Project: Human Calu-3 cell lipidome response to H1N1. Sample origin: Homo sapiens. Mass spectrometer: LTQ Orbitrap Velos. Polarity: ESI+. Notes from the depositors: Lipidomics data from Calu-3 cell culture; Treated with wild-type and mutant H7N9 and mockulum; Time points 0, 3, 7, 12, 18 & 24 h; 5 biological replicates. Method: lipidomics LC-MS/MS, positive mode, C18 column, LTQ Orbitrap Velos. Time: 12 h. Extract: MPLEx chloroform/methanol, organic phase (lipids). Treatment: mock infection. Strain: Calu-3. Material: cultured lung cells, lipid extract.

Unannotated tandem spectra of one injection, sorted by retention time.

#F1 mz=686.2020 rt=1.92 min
strong (>30%): 429.152 430.070 431.081
medium (5-30%): 341.030 343.013 355.088 356.020 357.070 371.041 600.956 641.951 651.269 667.847 669.103
weak (<5%): 282.979 624.275

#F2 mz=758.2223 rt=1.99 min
strong (>30%): 280.971 429.015 503.077
medium (5-30%): 249.005 299.096 341.061 355.062 415.020 698.290 713.950 714.805 739.842 740.569 741.335 749.419
weak (<5%): 221.046 283.089 576.454 670.964 722.075 736.585

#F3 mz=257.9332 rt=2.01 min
strong (>30%): 240.216 241.161
medium (5-30%): 117.001 162.022 169.165 178.181 182.035 196.161 198.157 202.172 212.158 213.082 215.082 216.968 217.790 222.127 223.130 230.061 239.203
weak (<5%): 130.103 184.239 184.852

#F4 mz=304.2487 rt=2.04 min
strong (>30%): 215.195 243.943 286.153 287.058
medium (5-30%): 164.934 183.014 217.120 219.031 234.139 240.954 242.017 244.982 255.938 260.923 262.241 268.266 279.024 288.049 294.869
weak (<5%): 113.091 163.969 192.919 273.234

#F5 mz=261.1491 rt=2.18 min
strong (>30%): 243.142
medium (5-30%): 163.111 173.125 179.107 199.017 200.943 205.093 215.114 217.128 218.941 219.928 244.208
weak (<5%): 81.002 233.125

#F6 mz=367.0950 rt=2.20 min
strong (>30%): 309.138 340.075 349.056
medium (5-30%): 117.138 175.127 233.245 306.870 323.978 350.221
weak (<5%): 207.188 322.957

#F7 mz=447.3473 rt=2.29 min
strong (>30%): 141.015 289.130 307.101
medium (5-30%): 99.007 429.031 431.127
weak (<5%): 149.015 361.861 402.927

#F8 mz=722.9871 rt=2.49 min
strong (>30%): 232.027 569.904 705.013

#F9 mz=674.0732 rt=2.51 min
strong (>30%): 277.012 323.019
medium (5-30%): 162.993 192.967 219.978 222.935 235.985 248.975 249.016 251.033 266.990 279.027 295.022 305.973 306.980 322.986 324.007 369.005
weak (<5%): 142.032 170.027 245.058 370.012

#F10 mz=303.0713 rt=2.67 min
strong (>30%): 127.050
medium (5-30%): 169.066 257.099 259.111 274.220 285.227

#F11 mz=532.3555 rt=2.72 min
strong (>30%): 375.172 431.234
medium (5-30%): 319.109 487.296

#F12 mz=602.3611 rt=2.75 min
strong (>30%): 487.392
medium (5-30%): 431.271 465.225 546.089 558.357 584.416 585.464 593.647
weak (<5%): 385.460 407.377 536.927

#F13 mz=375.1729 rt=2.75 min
strong (>30%): 263.047 319.109 375.172

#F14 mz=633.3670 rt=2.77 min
strong (>30%): 146.996 615.255 616.314
medium (5-30%): 281.119 293.091 295.120 308.102 309.236 317.093 331.039 342.277 350.763 383.144 384.319 391.324 399.248 403.146 431.187 466.981 469.309 501.401 508.089 511.667 514.359 577.065 587.102 589.287 597.201 598.334 617.323 624.237 624.850
weak (<5%): 273.059 530.269 535.360 549.248

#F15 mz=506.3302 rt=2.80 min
strong (>30%): 376.175 377.178 433.240
medium (5-30%): 108.044 114.091 375.169 393.077 432.235 489.304
weak (<5%): 151.087 178.829 283.975 296.963 426.513

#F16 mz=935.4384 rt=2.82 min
strong (>30%): 375.109 431.192 487.231
medium (5-30%): 917.833

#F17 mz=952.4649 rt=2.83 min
strong (>30%): 692.571 916.776 934.442 935.484
medium (5-30%): 252.280 348.208 351.238 375.349 504.270 527.543 540.249 559.045 560.425 565.668 597.597 603.553 612.676 615.478 633.696 661.691 663.355 729.267 751.065 767.663 772.457 803.760 820.745 849.447 854.683 888.226 889.943 917.694 919.648 924.106 928.475 944.182

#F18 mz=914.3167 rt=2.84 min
strong (>30%): 896.509 897.406
medium (5-30%): 213.076 409.707 449.189 466.091 481.342 546.636 588.471 598.380 619.521 648.817 721.781 726.623 727.632 729.625 799.735 814.750 827.478 834.718 847.669 852.651 854.841 870.637 878.765 879.512 889.126 905.260
weak (<5%): 281.005 386.363 531.247 650.614 697.432 789.116 797.458 886.716

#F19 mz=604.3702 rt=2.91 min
strong (>30%): 487.425
medium (5-30%): 265.211 319.390 431.271 586.518 587.486 598.207
weak (<5%): 266.208 599.515

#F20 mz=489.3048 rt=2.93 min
strong (>30%): 376.175 377.178
medium (5-30%): 320.112 321.115 375.172 432.238 433.240
weak (<5%): 319.108

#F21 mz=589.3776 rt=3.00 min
strong (>30%): 460.208 554.413 570.787 571.469 572.366
medium (5-30%): 299.174 300.193 307.248 313.297 319.207 336.244 338.160 356.244 381.403 384.154 393.424 399.386 400.425 449.197 456.444 488.445 497.564 529.243 531.052 533.229 544.470 546.595 547.294 548.415 553.657 558.462 559.181 567.303 576.249 580.689 581.306

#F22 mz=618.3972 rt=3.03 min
strong (>30%): 132.102 375.172
medium (5-30%): 431.234
weak (<5%): 319.110 487.298

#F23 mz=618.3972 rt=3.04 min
strong (>30%): 487.396 601.383
medium (5-30%): 292.050 336.273 380.268 424.373 431.434 567.467 583.360 590.469 598.495 600.470 608.999
weak (<5%): 468.289 495.451 511.363 524.102

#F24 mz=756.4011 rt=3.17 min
strong (>30%): 268.071 269.114 270.110 619.501 698.546 721.600 737.665 738.488 739.285
medium (5-30%): 184.096 341.379 415.327 469.383 483.184 504.329 535.298 555.139 557.098 614.508 640.555 641.536 657.438 680.918 689.398 693.771 695.271 696.511 703.328 712.619 717.333 720.446 722.391 724.373 727.195 729.432 740.903

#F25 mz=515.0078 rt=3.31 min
strong (>30%): 104.992 186.995 268.998

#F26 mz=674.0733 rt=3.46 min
strong (>30%): 277.012 323.019
medium (5-30%): 162.993 192.967 219.977 222.936 235.985 249.017 251.033 266.991 279.028 295.022 305.973 322.986 324.007 369.005
weak (<5%): 142.032 245.059 306.980 370.013

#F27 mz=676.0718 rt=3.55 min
strong (>30%): 370.943
medium (5-30%): 324.946 326.048 368.992 369.977

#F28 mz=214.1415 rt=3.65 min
strong (>30%): 156.007 158.028 196.252 197.116
medium (5-30%): 101.003 131.028 142.124 142.966 143.973 153.067 154.146 168.177 169.089 178.175 179.186 182.041
weak (<5%): 108.049 110.050 195.182

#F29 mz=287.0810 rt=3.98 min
strong (>30%): 177.009 227.056 255.148
medium (5-30%): 184.190 196.034 243.096 257.165 269.089
weak (<5%): 259.221

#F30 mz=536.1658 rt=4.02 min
strong (>30%): 149.045 281.051 299.062 415.037
medium (5-30%): 167.055 221.084 223.063 341.018 344.976 359.029

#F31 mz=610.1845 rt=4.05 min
strong (>30%): 355.070
medium (5-30%): 149.045 221.084 239.095 281.051 285.010 299.062 400.984 415.038 418.994
weak (<5%): 167.056 344.976

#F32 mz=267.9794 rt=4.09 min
strong (>30%): 136.062 244.963
medium (5-30%): 156.138 224.979 227.925 237.921 267.982
weak (<5%): 254.958

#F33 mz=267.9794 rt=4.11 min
strong (>30%): 136.063 156.169 207.931 249.174 250.187 251.206
medium (5-30%): 151.197 153.096 155.125 180.233 181.073 203.172 209.168 210.043 211.045 212.143 221.216 222.118 223.103 226.808 232.178 233.185 236.182 240.256
weak (<5%): 143.112 183.116 184.124 191.204

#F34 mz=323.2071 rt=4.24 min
strong (>30%): 130.990 189.049 207.179 247.091 265.104 305.203
medium (5-30%): 113.020 135.069 187.083 211.014 253.028 263.015 287.158 291.089 306.041
weak (<5%): 117.157 277.247 279.145

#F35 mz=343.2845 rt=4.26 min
strong (>30%): 201.096 213.065 231.085 240.162 243.119 255.245 282.276 325.127
medium (5-30%): 119.057 147.027 163.161 178.099 183.026 197.039 219.141 238.908 241.966 244.117 257.929 259.262 266.193 267.158 269.196 273.294 281.070 283.313 284.099 285.123 287.213 307.251 311.179 317.223 326.195 327.186
weak (<5%): 191.012 230.112

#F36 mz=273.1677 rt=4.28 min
strong (>30%): 159.131 161.089 213.136 215.018 241.081 255.236 264.080
medium (5-30%): 121.071 129.112 135.008 145.079 157.094 165.117 173.122 179.058 185.175 186.154 188.024 194.200 197.169 204.189 209.055 210.117 211.173 227.126 229.288 237.074 244.266 245.250 256.289
weak (<5%): 225.226

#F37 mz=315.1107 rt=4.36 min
strong (>30%): 117.084 241.170 283.096 297.164
medium (5-30%): 97.119 115.094 147.117 169.092 187.133 191.132 195.080 203.122 207.084 213.100 214.995 226.080 227.184 229.966 233.085 251.236 252.062 254.177 255.181 257.254 259.159 269.197 271.027 272.065 279.152 284.142 284.948 286.172 298.099
weak (<5%): 181.139 261.186 287.188

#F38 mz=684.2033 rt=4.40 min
strong (>30%): 221.084 341.017 355.070 359.028
medium (5-30%): 149.045 167.055 225.043 239.095 281.050 285.009 299.060 400.983 418.996 429.087
weak (<5%): 223.062 475.000

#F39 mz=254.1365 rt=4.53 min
strong (>30%): 236.165 237.201
medium (5-30%): 136.124 137.951 167.144 172.029 178.047 180.101 192.987 195.132 195.977 198.135 208.176 209.134 209.957 211.093 212.130 213.953 219.067 222.194 226.259
weak (<5%): 128.914 137.160 191.064 194.164

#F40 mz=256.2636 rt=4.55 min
strong (>30%): 159.010
medium (5-30%): 238.073 239.112 256.263
weak (<5%): 130.984
